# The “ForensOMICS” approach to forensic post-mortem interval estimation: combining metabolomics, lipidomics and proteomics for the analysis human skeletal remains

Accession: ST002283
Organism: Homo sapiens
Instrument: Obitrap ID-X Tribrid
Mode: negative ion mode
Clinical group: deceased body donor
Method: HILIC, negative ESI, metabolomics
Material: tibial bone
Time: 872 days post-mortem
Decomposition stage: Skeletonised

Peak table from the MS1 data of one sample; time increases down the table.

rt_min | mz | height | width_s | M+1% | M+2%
9.30 | 672.568 | 5.4e4 | 5 | 50 | -
9.31 | 893.697 | 1.1e5 | 8 | 61 | 36
9.31 | 644.594 | 9.9e4 | 5 | 52 | -
9.31 | 726.521 | 7.9e4 | 6 | 48 | -
9.31 | 820.559 | 6.2e4 | 5 | - | -
9.31 | 1061.682 | 6.0e4 | 4 | 80 | -
9.31 | 1170.952 | 4.9e4 | 19 | - | -
9.32 | 674.607 | 7.3e4 | 7 | - | -
9.32 | 650.571 | 7.1e4 | 5 | 40 | -
9.32 | 1180.789 | 1.3e5 | 5 | 93 | 34
9.32 | 927.716 | 7.6e4 | 9 | 41 | -
9.34 | 670.597 | 6.5e4 | 5 | 45 | -
9.35 | 730.616 | 8.6e4 | 6 | - | -
9.35 | 835.646 | 8.0e4 | 5 | - | -
9.35 | 1049.634 | 7.6e4 | 5 | 54 | 30
9.35 | 903.630 | 6.4e4 | 3 | - | -
9.35 | 785.650 | 5.8e4 | 5 | - | -
9.35 | 959.651 | 4.4e4 | 5 | 72 | -
9.36 | 703.596 | 1.6e5 | 4 | 43 | -
9.36 | 981.646 | 1.5e5 | 5 | 70 | 24
9.36 | 975.629 | 1.0e5 | 5 | 73 | 26
9.36 | 1043.616 | 7.6e4 | 5 | 60 | -
9.36 | 730.563 | 6.9e4 | 4 | - | -
9.36 | 618.578 | 6.1e4 | 4 | 41 | -
9.36 | 794.545 | 4.9e4 | 5 | 55 | -
9.36 | 1111.603 | 4.9e4 | 5 | 81 | -
9.36 | 782.568 | 4.6e4 | 18 | - | -
9.36 | 698.506 | 5.6e4 | 6 | 48 | -
9.36 | 1117.622 | 4.5e4 | 5 | 66 | -
9.37 | 700.505 | 6.9e4 | 6 | - | -
9.37 | 1169.949 | 6.1e4 | 25 | - | -
9.37 | 884.739 | 4.9e4 | 27 | - | -
9.40 | 744.633 | 8.7e4 | 5 | 58 | -
9.40 | 734.605 | 7.4e4 | 4 | 45 | 29
9.41 | 560.884 | 7.1e4 | 33 | - | -
9.42 | 883.736 | 8.3e4 | 12 | - | -
9.43 | 528.401 | 4.9e4 | 5 | - | -
9.44 | 830.669 | 7.2e4 | 6 | - | -
9.45 | 452.921 | 1.2e5 | 33 | - | -
9.45 | 1044.753 | 8.0e4 | 4 | 61 | -
9.45 | 524.037 | 5.0e4 | 6 | - | -
9.45 | 530.888 | 4.7e4 | 4 | - | -
9.46 | 727.585 | 6.5e4 | 7 | 52 | -
9.46 | 919.597 | 6.1e4 | 17 | - | -
9.46 | 878.553 | 6.0e4 | 11 | - | -
9.46 | 875.684 | 4.6e4 | 5 | - | -
9.47 | 988.683 | 5.0e4 | 12 | - | -
9.48 | 926.711 | 2.7e5 | 18 | - | -
9.48 | 482.331 | 1.1e5 | 19 | - | -
9.49 | 874.695 | 1.6e5 | 5 | 47 | -
9.50 | 1055.665 | 6.3e4 | 18 | - | -
9.50 | 740.637 | 4.7e4 | 5 | - | -
9.51 | 630.557 | 2.5e5 | 5 | 46 | 38
9.51 | 1154.710 | 1.8e5 | 5 | 70 | 31
9.51 | 727.618 | 1.7e5 | 5 | 49 | -
9.51 | 972.729 | 1.4e5 | 5 | 64 | 24
9.51 | 657.576 | 1.2e5 | 5 | 53 | -
9.51 | 1076.696 | 1.1e5 | 5 | 57 | 47
9.51 | 822.610 | 1.1e5 | 10 | - | -
9.51 | 1148.694 | 1.1e5 | 5 | 81 | 32
9.51 | 840.563 | 8.6e4 | 83 | - | -
9.51 | 987.679 | 8.4e4 | 10 | - | -
9.51 | 778.615 | 7.5e4 | 5 | 61 | -
9.51 | 781.569 | 7.4e4 | 10 | - | -
9.51 | 824.608 | 6.8e4 | 6 | - | -
9.51 | 713.413 | 6.7e4 | 22 | 66 | 44
9.52 | 681.506 | 1.0e5 | 18 | - | -
9.52 | 877.551 | 7.0e4 | 17 | - | -
9.52 | 920.596 | 6.4e4 | 15 | 62 | -
9.52 | 1035.728 | 4.7e4 | 6 | 80 | -
9.53 | 832.641 | 1.6e5 | 5 | 78 | 53
9.53 | 910.657 | 8.9e4 | 5 | - | -
9.53 | 745.595 | 5.9e4 | 5 | - | -
9.54 | 684.612 | 2.3e5 | 5 | 50 | 13
9.54 | 709.611 | 1.2e5 | 7 | - | -
9.54 | 798.592 | 8.9e4 | 11 | 58 | -
9.54 | 684.586 | 4.8e4 | 5 | - | -
9.54 | 708.612 | 1.6e5 | 5 | - | -
9.54 | 674.583 | 1.4e5 | 5 | 32 | 45
9.54 | 637.588 | 1.0e5 | 5 | 40 | -
9.54 | 811.679 | 5.9e4 | 9 | 82 | -
9.54 | 717.612 | 5.7e4 | 5 | - | -
9.54 | 649.371 | 5.2e4 | 10 | - | -
9.54 | 627.558 | 5.0e4 | 5 | - | -
9.54 | 370.242 | 4.6e4 | 21 | - | -
9.55 | 746.590 | 2.1e5 | 4 | 53 | 17
9.55 | 792.579 | 1.5e5 | 5 | - | -
9.55 | 793.582 | 1.3e5 | 4 | 30 | -
9.55 | 720.556 | 1.0e5 | 3 | 59 | -
9.55 | 698.584 | 1.0e5 | 5 | - | -
9.55 | 847.686 | 7.3e4 | 5 | 49 | -
9.55 | 714.521 | 4.9e4 | 4 | - | -
9.58 | 644.849 | 1.1e5 | 33 | - | -
9.58 | 861.750 | 1.0e5 | 5 | 74 | 23
9.58 | 504.863 | 8.6e4 | 33 | - | -
9.58 | 520.908 | 7.3e4 | 7 | - | -
9.58 | 650.866 | 7.3e4 | 32 | - | -
9.58 | 640.837 | 4.6e4 | 12 | - | -
9.59 | 682.591 | 2.5e5 | 8 | 52 | -
9.59 | 885.703 | 2.1e5 | 5 | 58 | 17
9.59 | 672.572 | 1.0e5 | 6 | 57 | -
9.59 | 492.897 | 8.5e4 | 35 | 23 | -
9.59 | 572.849 | 6.2e4 | 18 | - | -
9.59 | 699.587 | 6.0e4 | 6 | - | -
9.59 | 714.623 | 5.8e4 | 5 | 52 | -
9.59 | 442.892 | 5.4e4 | 31 | - | -
9.59 | 660.592 | 4.8e4 | 4 | 48 | -
9.59 | 588.895 | 4.5e4 | 18 | - | -
9.60 | 766.567 | 1.7e5 | 4 | 48 | 24
9.60 | 694.589 | 8.5e4 | 4 | - | -
9.60 | 726.622 | 5.1e4 | 4 | - | -
9.61 | 704.618 | 1.4e5 | 7 | 44 | 15
9.61 | 720.572 | 1.3e5 | 4 | 41 | -
9.63 | 837.695 | 1.1e5 | 22 | - | -
9.63 | 634.576 | 8.8e4 | 4 | 50 | -
9.64 | 799.664 | 2.9e5 | 5 | 48 | 15
9.64 | 917.647 | 2.4e5 | 6 | 55 | 40
9.64 | 1125.619 | 1.8e5 | 7 | 67 | 22
9.64 | 973.666 | 1.6e5 | 7 | - | -
9.64 | 1131.636 | 1.0e5 | 6 | 63 | -
9.64 | 1119.601 | 5.0e4 | 6 | - | -
9.64 | 1047.604 | 5.0e4 | 6 | 52 | -
9.64 | 1115.591 | 4.9e4 | 7 | 51 | -
9.65 | 1057.632 | 2.7e5 | 6 | 60 | 20
9.65 | 730.525 | 1.9e5 | 5 | 47 | 16
9.65 | 1041.654 | 9.3e4 | 6 | 64 | 40
9.65 | 1193.606 | 8.8e4 | 7 | 56 | -
9.66 | 807.623 | 3.3e5 | 41 | - | -
9.66 | 640.586 | 2.9e5 | 5 | 45 | 13
9.66 | 1063.649 | 2.4e5 | 6 | 57 | 23
9.66 | 985.634 | 1.3e5 | 6 | 57 | 41
9.66 | 876.678 | 9.7e4 | 6 | - | -
9.66 | 1053.621 | 8.0e4 | 7 | 59 | 37
9.66 | 838.698 | 6.8e4 | 10 | - | -
9.66 | 719.566 | 6.4e4 | 65 | - | -
9.66 | 1121.608 | 6.4e4 | 6 | 39 | -
9.66 | 681.612 | 5.4e4 | 5 | - | -
9.66 | 944.661 | 4.9e4 | 5 | - | -
9.67 | 872.680 | 1.3e5 | 6 | 53 | 21
9.67 | 974.668 | 9.5e4 | 6 | 67 | 23
9.69 | 808.623 | 9.8e4 | 41 | - | -
9.69 | 674.607 | 5.5e4 | 4 | 49 | -
9.70 | 729.544 | 9.4e4 | 4 | 51 | -
9.70 | 771.636 | 7.7e4 | 4 | 43 | -
9.71 | 1020.752 | 1.1e5 | 6 | 75 | 23
9.72 | 759.522 | 8.4e4 | 53 | - | -
9.72 | 930.613 | 5.5e4 | 39 | - | -
9.73 | 813.695 | 1.1e5 | 14 | 76 | 23
9.73 | 728.639 | 9.9e4 | 6 | 51 | -
9.73 | 648.591 | 7.6e4 | 5 | 59 | -
9.78 | 439.282 | 1.1e5 | 8 | 27 | -
9.78 | 1032.752 | 7.8e4 | 5 | 57 | -
9.78 | 909.677 | 6.3e4 | 11 | 68 | 70
9.78 | 754.654 | 5.0e4 | 5 | 66 | -
9.78 | 670.589 | 4.7e4 | 3 | 51 | 53
9.79 | 688.528 | 2.3e5 | 5 | 45 | 13
9.79 | 796.594 | 1.9e5 | 12 | - | -
9.79 | 707.596 | 1.8e5 | 12 | - | -
9.79 | 756.545 | 1.0e5 | 9 | - | -
9.79 | 869.631 | 9.3e4 | 10 | - | -
9.79 | 753.602 | 8.5e4 | 8 | - | -
9.81 | 924.672 | 3.0e5 | 5 | 50 | 17
9.81 | 986.642 | 4.8e4 | 4 | - | -
9.82 | 992.657 | 9.4e4 | 5 | 54 | -
9.83 | 654.602 | 7.2e4 | 5 | 54 | -
9.83 | 760.524 | 7.1e4 | 17 | - | -
9.83 | 624.592 | 6.9e4 | 4 | - | -
9.83 | 690.602 | 6.3e4 | 5 | 58 | -
9.84 | 726.538 | 1.6e5 | 6 | 59 | -
9.84 | 844.631 | 8.0e4 | 13 | 66 | -
9.84 | 804.599 | 7.0e4 | 6 | - | -
9.84 | 736.643 | 6.1e4 | 6 | 74 | -
9.84 | 789.693 | 4.7e4 | 6 | - | -
9.85 | 786.626 | 2.6e5 | 5 | 48 | 15
9.85 | 705.595 | 1.3e5 | 3 | 46 | -
9.85 | 698.627 | 8.0e4 | 5 | 38 | -
9.85 | 692.390 | 7.0e4 | 4 | - | -
9.85 | 818.562 | 6.3e4 | 5 | 45 | -
9.85 | 777.588 | 4.6e4 | 13 | - | -
9.86 | 861.703 | 3.4e5 | 6 | 54 | 15
9.86 | 822.575 | 3.1e5 | 5 | 65 | 13
9.86 | 646.610 | 2.8e5 | 4 | 59 | 13
9.86 | 758.594 | 2.2e5 | 5 | 46 | -
9.86 | 828.591 | 2.1e5 | 5 | 52 | 14
9.86 | 728.537 | 2.1e5 | 5 | 56 | -
9.86 | 697.798 | 1.5e5 | 3 | 45 | -
9.86 | 750.576 | 1.5e5 | 5 | 49 | 45
9.86 | 687.495 | 1.5e5 | 3 | - | -
9.86 | 800.642 | 7.9e4 | 5 | - | -
9.86 | 972.660 | 7.6e4 | 31 | - | -
9.86 | 940.793 | 7.1e4 | 5 | 68 | -
9.86 | 859.736 | 7.1e4 | 11 | - | -
9.86 | 688.487 | 6.7e4 | 6 | - | -
9.86 | 744.581 | 6.4e4 | 6 | - | -
9.86 | 929.691 | 5.5e4 | 6 | 60 | -
9.86 | 692.827 | 5.3e4 | 3 | - | -
9.86 | 693.532 | 4.9e4 | 4 | - | -
9.89 | 640.578 | 2.1e5 | 6 | 56 | 35
9.89 | 718.608 | 1.5e5 | 6 | - | -
9.89 | 860.738 | 5.0e4 | 7 | - | -
9.90 | 718.634 | 2.1e5 | 6 | 55 | -
9.90 | 696.612 | 6.6e4 | 3 | - | -
9.90 | 796.628 | 6.3e4 | 3 | 57 | -
9.90 | 705.612 | 3.1e5 | 5 | 48 | -
9.90 | 620.594 | 2.1e5 | 5 | 47 | 10
9.90 | 732.579 | 1.6e5 | 6 | - | -
9.90 | 802.578 | 1.4e5 | 6 | 53 | -
9.90 | 679.579 | 1.1e5 | 5 | 39 | -
9.90 | 724.560 | 9.3e4 | 5 | 66 | -
9.90 | 720.609 | 6.9e4 | 7 | 61 | -
9.90 | 914.780 | 5.7e4 | 3 | 70 | -
9.90 | 886.755 | 5.3e4 | 6 | - | -
9.91 | 796.559 | 1.9e5 | 5 | 36 | -
9.91 | 661.763 | 9.1e4 | 3 | - | -
9.91 | 671.496 | 8.8e4 | 5 | - | -
9.91 | 719.611 | 7.0e4 | 7 | - | -
9.91 | 696.858 | 4.4e4 | 34 | - | -
9.92 | 702.521 | 1.5e5 | 5 | 49 | -
9.92 | 486.880 | 5.0e4 | 23 | - | -
9.93 | 700.522 | 1.4e5 | 6 | 41 | -
9.93 | 733.582 | 1.3e5 | 8 | - | -
9.93 | 832.667 | 1.2e5 | 6 | - | -
9.93 | 778.587 | 6.9e4 | 6 | 33 | -
9.93 | 857.721 | 5.2e4 | 7 | 65 | -
9.93 | 519.388 | 4.4e4 | 8 | - | -
9.94 | 873.703 | 2.0e5 | 7 | 68 | 20
9.94 | 698.627 | 8.6e4 | 4 | - | -
9.96 | 654.602 | 4.9e4 | 4 | - | -
9.98 | 877.551 | 6.9e4 | 31 | - | -
10.01 | 816.713 | 8.0e4 | 14 | - | -
10.01 | 650.367 | 5.3e4 | 13 | - | -
10.02 | 885.752 | 8.6e4 | 8 | - | -
10.02 | 820.609 | 5.2e4 | 5 | 62 | -
10.02 | 723.623 | 1.8e5 | 5 | 49 | -
10.02 | 530.368 | 7.0e4 | 30 | - | -
10.04 | 1046.768 | 7.4e4 | 5 | 59 | -
10.05 | 559.344 | 1.8e5 | 29 | - | -
10.05 | 394.261 | 1.2e5 | 28 | - | -
10.05 | 813.695 | 1.1e5 | 7 | - | -
10.05 | 830.536 | 5.5e4 | 30 | - | -
10.06 | 687.606 | 1.5e5 | 4 | - | -
10.06 | 712.627 | 1.2e5 | 4 | 30 | -
10.06 | 763.619 | 5.0e4 | 4 | - | -
10.07 | 815.709 | 1.5e5 | 12 | - | -
10.09 | 738.659 | 5.8e4 | 5 | 46 | -
10.10 | 885.714 | 7.5e4 | 6 | 67 | -
10.10 | 736.605 | 7.5e4 | 4 | 53 | -
10.10 | 907.697 | 5.1e4 | 5 | 65 | -
10.10 | 782.594 | 4.9e4 | 3 | - | -
10.11 | 839.710 | 2.5e5 | 6 | 58 | -
10.11 | 555.476 | 7.4e4 | 5 | 40 | -
10.12 | 762.455 | 4.8e4 | 16 | - | -
10.13 | 702.614 | 3.2e5 | 5 | 51 | 39
10.13 | 729.634 | 8.6e4 | 5 | 63 | -
10.13 | 780.630 | 5.1e4 | 5 | 60 | -
10.14 | 878.553 | 5.2e4 | 20 | - | -
10.16 | 700.600 | 2.2e5 | 5 | 43 | -
10.16 | 654.594 | 1.3e5 | 5 | 41 | -
10.16 | 742.654 | 4.8e4 | 6 | 64 | -
10.17 | 710.627 | 3.4e5 | 5 | - | -
10.17 | 738.575 | 5.1e4 | 6 | - | -
10.18 | 719.628 | 1.6e5 | 6 | 57 | 18
10.18 | 714.538 | 1.2e5 | 5 | 50 | 103
10.18 | 774.624 | 1.1e5 | 7 | 62 | -
10.18 | 634.610 | 6.4e4 | 5 | 50 | -
10.18 | 846.682 | 5.9e4 | 5 | - | -
10.18 | 824.617 | 4.5e4 | 24 | - | -
10.19 | 810.575 | 9.3e4 | 5 | 43 | -
10.19 | 746.595 | 8.6e4 | 6 | 73 | -
10.19 | 693.594 | 5.6e4 | 5 | 46 | -
10.19 | 656.595 | 4.5e4 | 5 | - | -
10.20 | 816.591 | 5.2e4 | 5 | 51 | 29
10.21 | 887.727 | 2.0e5 | 12 | - | -
10.21 | 662.607 | 9.8e4 | 5 | 47 | -
10.22 | 755.616 | 5.2e4 | 9 | 42 | -
10.22 | 554.867 | 5.0e4 | 85 | - | -
10.22 | 902.574 | 4.6e4 | 30 | - | -
10.24 | 658.589 | 3.0e5 | 5 | 38 | 34
10.25 | 888.731 | 1.1e5 | 12 | - | -
10.26 | 439.282 | 1.0e5 | 30 | - | -
10.26 | 827.584 | 6.6e4 | 28 | - | -
10.27 | 445.258 | 8.5e4 | 14 | - | -
10.27 | 919.597 | 7.6e4 | 34 | 77 | -
10.27 | 911.677 | 6.2e4 | 29 | - | -
10.27 | 909.715 | 4.6e4 | 9 | - | -
10.28 | 823.540 | 5.9e4 | 73 | - | -
10.28 | 977.757 | 5.9e4 | 14 | - | -
10.28 | 370.242 | 5.1e4 | 26 | - | -
10.29 | 868.633 | 1.3e5 | 29 | - | -
10.29 | 944.621 | 5.0e4 | 23 | - | -
10.30 | 368.245 | 1.3e5 | 29 | - | -
10.31 | 481.329 | 2.9e5 | 30 | 35 | 41
10.31 | 508.348 | 1.3e5 | 29 | - | -
10.31 | 676.622 | 1.0e5 | 5 | 45 | -
10.31 | 726.614 | 8.5e4 | 6 | - | -
10.33 | 910.679 | 6.2e4 | 29 | - | -
10.34 | 628.871 | 5.8e4 | 171 | - | -
10.35 | 411.268 | 5.0e4 | 30 | - | -
10.36 | 817.726 | 2.7e5 | 5 | 52 | 15
10.36 | 863.731 | 1.4e5 | 5 | 56 | 21
10.36 | 885.714 | 7.7e4 | 7 | 59 | -
10.36 | 894.650 | 6.0e4 | 30 | - | -
10.37 | 672.604 | 1.4e5 | 4 | 46 | 33
10.37 | 699.624 | 4.6e4 | 4 | - | -
10.38 | 682.633 | 2.5e5 | 5 | 43 | -
10.38 | 737.639 | 1.5e5 | 4 | 43 | -
10.38 | 756.462 | 9.3e4 | 53 | - | -
10.39 | 704.654 | 6.3e4 | 5 | 44 | -
10.39 | 642.594 | 5.7e4 | 4 | - | -
10.40 | 652.623 | 1.8e5 | 4 | 47 | -
10.40 | 731.596 | 9.7e4 | 3 | 62 | -
10.40 | 746.640 | 6.8e4 | 4 | - | -
10.40 | 891.752 | 4.5e4 | 15 | - | -
10.42 | 756.670 | 9.7e4 | 5 | 52 | -
10.42 | 692.617 | 7.1e4 | 7 | 58 | -
10.43 | 668.610 | 3.1e5 | 5 | 53 | 35
10.43 | 792.608 | 8.0e4 | 26 | 51 | -
10.43 | 816.708 | 6.2e4 | 7 | - | -
10.44 | 830.607 | 1.8e5 | 5 | - | -
10.44 | 728.554 | 1.8e5 | 7 | 46 | 102
10.44 | 755.460 | 1.4e5 | 64 | - | -
10.44 | 802.657 | 7.0e4 | 6 | - | -
10.44 | 942.808 | 6.5e4 | 5 | - | -
10.45 | 648.626 | 2.2e5 | 5 | 61 | 15
10.45 | 760.611 | 2.2e5 | 6 | 47 | -
10.45 | 752.591 | 1.7e5 | 6 | - | -
10.45 | 707.610 | 1.1e5 | 6 | 48 | 25
10.45 | 754.589 | 7.9e4 | 6 | 45 | -
10.45 | 738.657 | 6.0e4 | 4 | - | -
10.45 | 694.415 | 5.6e4 | 4 | - | -
10.46 | 824.591 | 3.0e5 | 4 | 73 | -
10.46 | 788.641 | 2.6e5 | 6 | 44 | 17
10.46 | 778.593 | 5.1e4 | 8 | - | -
10.47 | 860.698 | 1.3e5 | 5 | 66 | 24
10.47 | 831.610 | 9.9e4 | 4 | - | -
10.47 | 820.579 | 6.8e4 | 6 | 63 | -
10.47 | 689.612 | 6.0e4 | 5 | - | -
10.47 | 943.813 | 5.6e4 | 5 | - | -
10.47 | 735.650 | 5.3e4 | 6 | - | -
10.47 | 812.617 | 5.2e4 | 5 | - | -
10.48 | 694.690 | 1.5e5 | 6 | 44 | -
10.48 | 798.508 | 5.2e4 | 47 | - | -
10.49 | 753.589 | 9.9e4 | 7 | - | -
10.49 | 913.604 | 9.3e4 | 62 | 58 | -
10.49 | 757.460 | 5.5e4 | 26 | - | -
10.50 | 889.746 | 2.3e5 | 15 | 58 | -
10.50 | 682.633 | 1.7e5 | 5 | 45 | -
10.50 | 560.884 | 7.9e4 | 239 | - | -
10.50 | 797.505 | 6.6e4 | 80 | - | -
10.50 | 911.728 | 6.3e4 | 10 | 74 | -
10.51 | 692.654 | 6.9e4 | 5 | 46 | -
10.52 | 672.605 | 4.9e4 | 5 | 52 | -
10.54 | 765.576 | 3.2e5 | 106 | - | -
10.56 | 841.726 | 2.2e5 | 6 | 73 | -
10.56 | 887.731 | 1.0e5 | 6 | 53 | -
10.56 | 845.747 | 8.3e4 | 15 | - | -
10.57 | 666.638 | 5.9e4 | 5 | 57 | -
10.57 | 356.922 | 9.3e4 | 170 | - | -
10.61 | 700.619 | 2.5e5 | 5 | - | -
10.61 | 726.642 | 8.5e4 | 5 | - | -
10.61 | 776.636 | 7.8e4 | 5 | - | -
10.62 | 713.639 | 1.2e5 | 6 | 55 | 17
10.64 | 1011.807 | 5.3e4 | 5 | 65 | -
10.67 | 912.602 | 1.2e5 | 96 | - | -
10.67 | 740.674 | 5.3e4 | 6 | - | -
10.68 | 664.623 | 4.8e4 | 4 | - | -
10.70 | 725.639 | 1.9e5 | 11 | - | -
10.70 | 692.654 | 5.4e4 | 5 | 53 | -
10.71 | 710.655 | 1.5e5 | 5 | 24 | -
10.71 | 701.621 | 1.4e5 | 4 | 25 | -
10.71 | 757.545 | 4.6e4 | 39 | - | -
10.77 | 686.620 | 2.2e5 | 5 | 40 | 31
10.77 | 713.639 | 7.3e4 | 4 | 45 | -
10.83 | 394.261 | 1.2e5 | 117 | - | -
10.84 | 913.744 | 1.4e5 | 5 | 64 | 25
10.84 | 881.733 | 5.0e4 | 5 | 52 | 50
10.84 | 981.732 | 4.5e4 | 5 | - | -
10.85 | 1044.699 | 5.6e4 | 47 | - | -
10.86 | 808.693 | 9.0e4 | 5 | 52 | 47
10.86 | 865.746 | 4.9e4 | 6 | 68 | -
10.87 | 818.722 | 1.7e5 | 5 | 65 | -
10.89 | 866.590 | 9.6e4 | 107 | 47 | -
10.91 | 834.708 | 1.6e5 | 6 | 68 | 42
10.91 | 670.625 | 8.0e4 | 5 | 48 | 32
10.91 | 710.664 | 4.7e4 | 6 | - | -
10.92 | 680.654 | 1.9e5 | 5 | 53 | 11
10.94 | 861.727 | 8.8e4 | 6 | 58 | -
10.95 | 755.544 | 2.3e5 | 47 | 56 | -
10.95 | 739.655 | 1.4e5 | 5 | 64 | 10
10.95 | 860.723 | 7.5e4 | 6 | - | -
10.95 | 706.669 | 5.1e4 | 5 | 44 | -
10.95 | 790.651 | 4.4e4 | 4 | 43 | -
10.96 | 873.607 | 2.8e5 | 82 | - | -
10.96 | 831.561 | 2.4e5 | 43 | 55 | 30
10.96 | 870.752 | 1.3e5 | 5 | 62 | 21
10.96 | 902.574 | 4.6e4 | 26 | - | -
10.97 | 855.558 | 5.8e4 | 62 | - | -
10.98 | 823.616 | 1.1e5 | 83 | - | -
10.98 | 502.857 | 6.5e4 | 158 | - | -
11.00 | 731.596 | 1.5e5 | 5 | 58 | -
